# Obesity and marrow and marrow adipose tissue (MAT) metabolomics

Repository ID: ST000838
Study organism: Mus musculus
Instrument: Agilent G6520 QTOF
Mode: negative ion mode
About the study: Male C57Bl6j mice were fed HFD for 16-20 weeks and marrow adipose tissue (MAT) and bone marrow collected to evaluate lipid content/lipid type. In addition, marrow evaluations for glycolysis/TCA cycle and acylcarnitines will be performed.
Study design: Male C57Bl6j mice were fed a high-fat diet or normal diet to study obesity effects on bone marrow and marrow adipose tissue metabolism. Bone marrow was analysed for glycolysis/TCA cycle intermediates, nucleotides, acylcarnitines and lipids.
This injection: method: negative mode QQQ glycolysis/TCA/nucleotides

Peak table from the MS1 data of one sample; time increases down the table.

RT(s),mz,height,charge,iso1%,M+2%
1197,421.220,8.2e2,-,-,-
1198,485.268,1.2e3,-,-,-
1198,389.128,1.1e3,-,-,-
1198,440.873,9.4e2,-,-,-
1199,499.285,1.5e3,-,-,-
1199,309.106,1.1e3,-,-,-
1199,372.136,7.7e2,-,-,-
1200,331.104,1.6e3,-,-,-
1200,464.273,1.3e3,-,-,-
1200,389.122,1.2e3,-,-,-
1200,605.347,9.6e2,-,-,-
1200,177.042,9.6e2,-,-,-
1200,543.293,8.7e2,-,-,-
1201,211.933,1.9e3,-,-,-
1201,293.894,1.5e3,-,-,-
1201,506.290,7.6e2,-,-,-
1202,491.272,1.4e3,-,-,-
1202,661.372,1.2e3,-,-,-
1202,329.927,9.5e2,-,-,-
1202,318.068,7.8e2,-,-,-
1203,276.935,1.5e3,-,-,-
1203,419.216,1.4e3,-,-,-
1203,471.262,1.3e3,-,-,-
1203,235.926,9.5e2,-,-,-
1204,352.861,8.8e2,-,-,-
1205,446.242,1.6e3,-,-,-
1205,261.060,1.5e3,-,-,-
1205,518.286,8.4e2,-,-,-
1205,328.961,7.7e2,-,-,-
1206,253.019,1.4e3,-,-,-
1206,516.291,1.1e3,-,-,-
1206,288.071,1.1e3,-,-,-
1206,346.095,9.3e2,-,-,-
1207,329.099,1.7e3,-,-,-
1207,671.338,1.6e3,1,50,-
1207,475.281,1.1e3,-,-,-
1207,237.009,9.1e2,-,-,-
1208,347.091,1.8e3,-,-,-
1208,545.291,1.1e3,-,-,-
1208,289.098,9.6e2,-,-,-
1208,699.360,9.2e2,-,-,-
1208,419.272,8.7e2,-,-,-
1209,209.068,1.1e3,-,-,-
1210,390.257,1.3e3,-,-,-
1210,546.316,1.0e3,-,-,-
1210,514.294,9.5e2,-,-,-
1211,527.282,1.2e3,-,-,-
1211,326.029,1.0e3,-,-,-
1211,136.894,1.0e3,-,-,-
1212,317.098,1.1e3,-,-,-
1212,390.132,1.0e3,-,-,-
1212,235.923,9.8e2,-,-,-
1212,415.181,8.1e2,-,-,-
1213,250.983,1.8e3,-,-,-
1214,221.844,1.3e3,-,-,-
1215,329.095,1.3e3,-,-,-
1215,253.017,1.3e3,-,-,-
1215,304.066,1.1e3,-,-,-
1215,445.250,1.1e3,-,-,-
1215,764.051,1.1e3,-,-,-
1215,544.305,1.1e3,-,-,-
1215,546.321,9.1e2,-,-,-
1216,249.977,1.8e3,-,-,-
1216,477.270,1.5e3,-,-,-
1216,348.883,1.2e3,-,-,-
1216,448.266,7.7e2,-,-,-
1217,291.096,1.2e3,-,-,-
1219,329.926,1.1e3,-,-,-
1219,450.313,7.6e2,-,-,-
1220,390.256,1.2e3,-,-,-
1220,380.906,8.6e2,-,-,-
1220,276.050,8.1e2,-,-,-
1221,199.045,1.6e3,-,-,-
1221,293.999,1.4e3,-,-,-
1222,411.082,1.7e3,-,-,-
1222,379.993,1.5e3,-,-,-
1222,499.280,1.4e3,-,-,-
1222,380.989,1.4e3,-,-,-
1222,371.978,1.3e3,-,-,-
1222,152.048,9.9e2,-,-,-
1222,275.222,8.0e2,-,-,-
1223,179.032,1.3e3,-,-,-
1223,456.971,9.7e2,-,-,-
1224,699.356,9.9e2,1,47,-
1224,729.362,9.2e2,1,42,-
1224,334.144,8.0e2,-,-,-
1224,117.021,7.8e2,-,-,-
1225,418.234,1.6e3,-,-,-
1225,331.108,1.2e3,-,-,-
1226,129.021,1.0e3,-,-,-
1227,445.246,9.3e2,-,-,-
1227,420.235,9.0e2,-,-,-
1227,395.872,8.9e2,-,-,-
1228,173.076,8.4e2,-,-,-
1229,152.987,1.2e3,-,-,-
1229,348.885,1.0e3,-,-,-
1229,518.290,8.7e2,-,-,-
1230,546.319,9.9e2,-,-,-
1230,460.235,9.9e2,-,-,-
1231,250.981,1.4e3,-,-,-
1233,348.881,1.1e3,-,-,-
1233,214.916,1.1e3,-,-,-
1234,389.123,1.4e3,-,-,-
1235,475.286,8.8e2,-,-,-
1236,697.354,1.3e3,-,-,-
1236,235.927,9.3e2,-,-,-
1236,415.181,8.1e2,-,-,-
1237,358.160,8.5e2,-,-,-
1238,519.280,9.7e2,-,-,-
1238,661.375,8.6e2,-,-,-
1238,395.868,8.5e2,-,-,-
1238,270.938,7.7e2,-,-,-
1239,134.894,1.3e3,-,-,-
1239,516.289,9.1e2,-,-,-
1240,473.273,1.8e3,-,-,-
1240,502.264,1.3e3,-,-,-
1240,276.053,1.3e3,-,-,-
1240,390.129,1.0e3,-,-,-
1240,420.226,8.2e2,-,-,-
1240,332.140,8.0e2,-,-,-
1241,119.017,1.5e3,-,-,-
1241,329.097,1.3e3,-,-,-
1241,253.017,1.3e3,-,-,-
1241,579.333,1.2e3,-,-,-
1241,248.046,1.2e3,-,-,-
1242,288.072,1.0e3,-,-,-
1242,372.136,7.7e2,-,-,-
1243,212.935,1.1e3,-,-,-
1243,235.922,9.1e2,-,-,-
1243,447.263,9.1e2,-,-,-
1243,328.957,8.4e2,-,-,-
1243,398.868,8.0e2,-,-,-
1247,491.269,1.4e3,-,-,-
1247,499.283,1.4e3,-,-,-
1247,475.278,1.1e3,-,-,-
1247,500.268,9.4e2,-,-,-
1248,309.104,1.2e3,-,-,-
1248,445.240,1.1e3,-,-,-
1249,418.233,1.3e3,-,-,-
1249,419.219,1.2e3,-,-,-
1249,408.281,9.8e2,-,-,-
1249,419.279,8.9e2,-,-,-
1249,605.349,8.3e2,-,-,-
1250,502.270,1.6e3,-,-,-
1250,447.270,1.2e3,-,-,-
1250,544.304,8.7e2,-,-,-
1251,329.093,1.4e3,-,-,-
1251,491.277,1.3e3,-,-,-
1251,196.991,7.9e2,-,-,-
1252,485.267,1.0e3,-,-,-
1252,545.299,8.9e2,-,-,-
1252,617.349,8.1e2,-,-,-
1253,331.105,1.3e3,-,-,-
1253,485.271,1.2e3,-,-,-
1253,519.285,8.7e2,-,-,-
1253,390.135,8.5e2,-,-,-
1256,256.238,1.4e3,-,-,-
1256,119.015,1.1e3,-,-,-
1257,459.310,9.2e2,-,-,-
1257,500.275,7.7e2,-,-,-
1258,531.302,1.4e3,-,-,-
1258,697.353,1.1e3,-,-,-
1258,348.880,1.0e3,-,-,-
1258,401.200,8.3e2,-,-,-
1258,636.359,8.0e2,-,-,-
1259,174.061,9.5e2,-,-,-
1260,502.264,1.4e3,-,-,-
1260,233.061,1.1e3,-,-,-
1261,505.288,1.7e3,-,-,-
1261,253.017,1.2e3,-,-,-
1261,408.286,1.1e3,-,-,-
1261,581.360,9.6e2,-,-,-
1262,196.996,8.2e2,-,-,-
1263,119.018,1.6e3,-,-,-
1264,329.095,1.5e3,-,-,-
1264,474.259,1.1e3,-,-,-
1264,288.069,1.0e3,-,-,-
1264,727.359,1.0e3,1,41,-
1264,445.250,9.8e2,-,-,-
1264,527.279,9.2e2,-,-,-
1265,276.934,1.7e3,-,-,-
1265,326.024,1.2e3,-,-,-
1266,208.073,8.8e2,-,-,-
1267,531.306,1.3e3,-,-,-
1267,134.894,1.2e3,-,-,-
1267,506.298,1.1e3,-,-,-
1268,435.284,1.3e3,-,-,-
1268,419.216,1.2e3,-,-,-
1268,329.926,1.0e3,-,-,-
1269,119.017,1.5e3,-,-,-
1269,304.065,1.1e3,-,-,-
1269,317.097,9.7e2,-,-,-
1269,727.367,8.5e2,-,-,-
1269,291.097,8.0e2,-,-,-
1270,502.269,1.2e3,-,-,-
1270,284.269,1.2e3,-,-,-
1270,661.375,8.6e2,-,-,-
1271,464.272,1.3e3,-,-,-
1271,460.235,9.4e2,-,-,-
1271,367.890,8.7e2,-,-,-
1271,195.036,8.4e2,-,-,-
1271,528.298,7.7e2,-,-,-
1271,581.346,7.6e2,-,-,-
1272,419.276,7.6e2,-,-,-
1273,352.861,1.1e3,-,-,-
1274,166.976,1.2e3,-,-,-
1274,415.178,1.1e3,-,-,-
1274,390.133,8.6e2,-,-,-
1275,579.334,1.0e3,-,-,-
1276,212.932,1.4e3,-,-,-
1276,260.920,1.1e3,-,-,-
1276,485.273,9.3e2,-,-,-
1276,177.042,9.2e2,-,-,-
1277,270.901,1.1e3,-,-,-
1278,401.200,8.7e2,-,-,-
1278,341.037,8.6e2,-,-,-
1278,450.311,8.6e2,-,-,-
1280,502.275,9.7e2,-,-,-
1280,581.362,9.2e2,-,-,-
1281,348.881,1.1e3,-,-,-
1284,304.065,1.0e3,-,-,-
1285,294.892,1.2e3,-,-,-
1285,253.021,1.2e3,-,-,-
1285,329.928,1.1e3,-,-,-
1285,506.300,9.2e2,-,-,-
1285,270.919,8.7e2,-,-,-
1285,288.071,7.9e2,-,-,-
1286,119.013,1.3e3,-,-,-
1286,447.276,1.0e3,-,-,-
1286,663.347,8.5e2,-,-,-
1286,490.286,1.7e3,-,-,-
1286,439.878,7.9e2,-,-,-
1286,291.100,7.7e2,-,-,-
1287,309.102,1.3e3,-,-,-
1287,502.268,1.2e3,-,-,-
1287,331.102,1.2e3,-,-,-
1287,545.296,1.0e3,-,-,-
1287,546.318,9.2e2,-,-,-
1287,275.109,8.7e2,-,-,-
1287,173.077,7.9e2,-,-,-
1287,346.096,7.7e2,-,-,-
1288,516.291,1.0e3,-,-,-
1288,475.277,8.3e2,-,-,-
1288,358.159,7.9e2,-,-,-
1289,341.035,8.6e2,-,-,-
1291,474.846,1.1e3,-,-,-
1291,445.240,9.4e2,-,-,-
1291,193.056,7.7e2,-,-,-
1292,270.901,8.5e2,-,-,-
1292,177.045,8.3e2,-,-,-
1293,209.066,1.0e3,-,-,-
1295,197.039,1.7e3,-,-,-
1295,389.123,1.1e3,-,-,-
1295,485.268,9.9e2,-,-,-
1296,697.355,1.0e3,-,-,-
1297,390.253,1.2e3,-,-,-
1297,347.092,1.2e3,-,-,-
1298,276.052,1.1e3,-,-,-
1298,458.227,7.6e2,-,-,-
1298,196.996,7.6e2,-,-,-
1299,471.262,8.9e2,-,-,-
1299,221.845,8.0e2,-,-,-
1300,502.273,1.1e3,-,-,-
1300,447.271,1.1e3,-,-,-
1300,389.128,1.0e3,-,-,-
1300,514.299,8.4e2,-,-,-
1301,439.879,8.2e2,-,-,-
1301,605.346,7.7e2,-,-,-
1301,401.204,7.6e2,-,-,-
1304,416.272,1.2e3,-,-,-
1304,460.236,9.6e2,-,-,-
1304,304.066,9.2e2,-,-,-
1305,284.269,1.1e3,-,-,-
1305,581.366,8.7e2,-,-,-
1305,404.997,7.9e2,-,-,-
1306,248.048,1.0e3,-,-,-
1307,198.957,1.8e3,-,-,-
1307,532.316,1.2e3,-,-,-
1308,637.343,9.1e2,-,-,-
1309,517.285,1.2e3,-,-,-
1309,341.039,9.2e2,-,-,-
1310,309.102,9.9e2,-,-,-
1311,506.302,8.3e2,-,-,-
1312,435.292,8.1e2,-,-,-
1312,357.000,7.8e2,-,-,-
1312,235.924,7.7e2,-,-,-
1313,253.018,1.6e3,-,-,-
1313,348.881,1.0e3,-,-,-
1314,491.273,1.2e3,-,-,-
1314,329.096,1.2e3,-,-,-
1314,663.350,7.9e2,-,-,-
1315,290.912,1.7e3,-,-,-
1315,255.825,1.6e3,-,-,-
1315,352.863,1.0e3,-,-,-
1315,532.316,9.5e2,-,-,-
1315,447.275,9.3e2,-,-,-
1316,513.300,1.6e3,-,-,-
1316,445.245,1.1e3,-,-,-
1316,309.104,9.7e2,-,-,-
1318,474.255,9.1e2,-,-,-
1318,830.103,8.8e2,-,-,-
1319,519.289,7.7e2,-,-,-
1320,458.225,9.7e2,-,-,-
1320,419.273,8.3e2,-,-,-
1321,209.067,1.1e3,-,-,-
1321,419.220,1.0e3,-,-,-
1321,459.311,8.0e2,-,-,-
1321,465.265,7.6e2,-,-,-
1322,502.270,1.1e3,-,-,-
1325,256.240,1.1e3,-,-,-
1326,290.910,1.8e3,-,-,-
1326,348.878,1.1e3,-,-,-
1326,291.101,7.9e2,-,-,-
1327,177.042,1.0e3,-,-,-
1327,445.242,8.6e2,-,-,-
1327,235.928,8.4e2,-,-,-
1328,338.903,1.5e3,-,-,-
1328,249.978,9.7e2,-,-,-
1329,250.979,1.3e3,-,-,-
1330,343.999,1.8e3,-,-,-
1332,284.271,1.2e3,-,-,-
1332,474.264,9.8e2,-,-,-
1335,531.311,1.0e3,-,-,-
1336,270.901,8.9e2,-,-,-
1336,188.982,8.3e2,-,-,-
1336,235.925,7.7e2,-,-,-
1337,544.300,7.7e2,-,-,-
1338,294.892,1.1e3,-,-,-
1338,502.276,1.1e3,-,-,-
1338,637.347,1.0e3,-,-,-
1339,460.241,8.2e2,-,-,-
1340,260.923,1.4e3,-,-,-
1340,446.247,1.1e3,-,-,-
1340,230.918,9.3e2,-,-,-
1340,275.110,7.6e2,-,-,-
1341,531.306,1.1e3,-,-,-
1341,447.271,8.9e2,-,-,-
1341,543.295,7.9e2,-,-,-
1341,214.917,7.9e2,-,-,-
1342,119.019,1.2e3,-,-,-
1343,233.062,1.0e3,-,-,-
1344,434.303,1.2e3,-,-,-
1344,288.070,8.0e2,-,-,-
1344,450.313,7.6e2,-,-,-
1345,579.335,8.8e2,-,-,-
1346,472.258,1.1e3,-,-,-
1346,546.323,8.8e2,-,-,-
1347,418.231,1.2e3,-,-,-
1347,474.253,7.7e2,-,-,-
1347,727.361,7.6e2,-,-,-
1348,504.300,1.8e3,-,-,-
1348,209.066,9.5e2,-,-,-
1349,445.248,9.8e2,-,-,-
1349,275.106,8.4e2,-,-,-
1349,389.124,8.1e2,-,-,-
1349,663.354,7.8e2,-,-,-
1350,250.983,1.3e3,-,-,-
1350,459.309,8.1e2,1,43,-
1351,388.135,1.2e3,-,-,-
1351,309.104,1.1e3,-,-,-
1351,418.238,1.0e3,-,-,-
1351,506.293,7.7e2,-,-,-
1352,673.347,9.1e2,-,-,-
1352,275.223,8.5e2,-,-,-
1353,294.892,1.4e3,-,-,-
1353,253.022,1.2e3,-,-,-
1353,502.269,1.1e3,-,-,-
1353,209.068,1.0e3,-,-,-
1354,531.299,1.0e3,-,-,-
1354,474.267,9.5e2,-,-,-
1354,699.359,8.2e2,-,-,-
1355,419.279,9.3e2,-,-,-
1355,276.052,8.3e2,-,-,-
1355,347.095,8.0e2,-,-,-
1355,439.879,7.7e2,-,-,-
1356,505.291,1.5e3,-,-,-
1356,395.872,1.2e3,-,-,-
1356,519.279,7.6e2,-,-,-
1358,505.284,1.5e3,-,-,-
1358,518.856,9.8e2,1,38,30
1360,199.805,9.3e2,-,-,-
1360,460.237,8.0e2,-,-,-
1361,472.254,1.3e3,-,-,-
1361,332.140,1.2e3,-,-,-
1361,291.092,9.7e2,-,-,-
1361,276.054,8.7e2,-,-,-
1363,532.319,1.1e3,-,-,-
1363,116.965,9.9e2,-,-,-
1363,727.362,8.5e2,-,-,-
1364,329.928,1.1e3,-,-,-
1364,346.100,8.6e2,-,-,-
1365,517.286,1.3e3,-,-,-
1365,329.924,1.1e3,-,-,-
1365,197.041,1.0e3,-,-,-
1365,168.990,9.8e2,-,-,-
1365,420.231,7.7e2,-,-,-
1366,339.037,1.8e3,-,-,-
1366,198.956,1.6e3,-,-,-
1366,475.282,8.3e2,-,-,-
1367,485.270,9.8e2,-,-,-
